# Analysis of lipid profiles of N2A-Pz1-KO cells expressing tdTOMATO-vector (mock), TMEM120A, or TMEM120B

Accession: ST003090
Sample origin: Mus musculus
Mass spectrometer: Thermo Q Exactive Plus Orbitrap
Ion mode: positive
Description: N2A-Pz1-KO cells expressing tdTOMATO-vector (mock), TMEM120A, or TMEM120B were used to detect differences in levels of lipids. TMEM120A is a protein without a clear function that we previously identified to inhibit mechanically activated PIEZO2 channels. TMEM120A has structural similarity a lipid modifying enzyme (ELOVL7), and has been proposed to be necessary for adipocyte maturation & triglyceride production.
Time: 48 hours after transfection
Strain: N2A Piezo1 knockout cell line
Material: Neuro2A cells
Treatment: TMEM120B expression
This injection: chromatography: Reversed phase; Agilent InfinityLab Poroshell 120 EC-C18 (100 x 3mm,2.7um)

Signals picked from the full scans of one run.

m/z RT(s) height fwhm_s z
587.606 978 2.0e5 9 -
638.644 978 1.3e5 7 1
311.330 978 8.8e4 10 -
768.664 979 7.8e5 9 1
615.567 979 2.5e5 8 1
593.586 979 1.6e5 8 1
936.857 979 1.9e5 11 1
703.605 979 1.0e5 12 -
592.602 980 9.4e4 12 1
566.586 980 9.2e4 13 -
708.628 980 9.1e4 11 -
868.795 980 2.2e5 9 1
740.618 980 9.9e4 11 -
778.727 981 2.0e5 11 1
928.807 982 1.1e5 11 -
801.693 983 5.0e5 11 1
881.835 983 2.8e5 12 1
886.783 983 1.1e5 8 -
898.869 983 1.0e5 11 -
885.859 984 1.8e5 10 1
843.812 984 1.7e5 11 -
926.800 984 4.4e5 15 1
922.784 984 3.6e5 12 -
860.768 984 2.5e5 16 -
523.471 984 1.2e5 12 1
895.814 984 8.7e4 12 -
872.768 985 6.6e5 17 1
828.712 985 4.8e5 12 -
866.815 985 4.6e5 10 1
880.831 985 4.5e5 11 -
367.335 985 2.4e5 12 1
500.371 985 1.7e5 425 -
570.546 985 1.6e5 10 1
1013.869 985 1.5e5 23 1
833.746 985 1.4e5 9 -
856.822 985 1.2e5 8 -
871.844 985 1.0e5 11 1
813.730 985 9.6e4 11 -
912.883 985 1.1e5 9 -
808.774 986 7.0e5 12 1
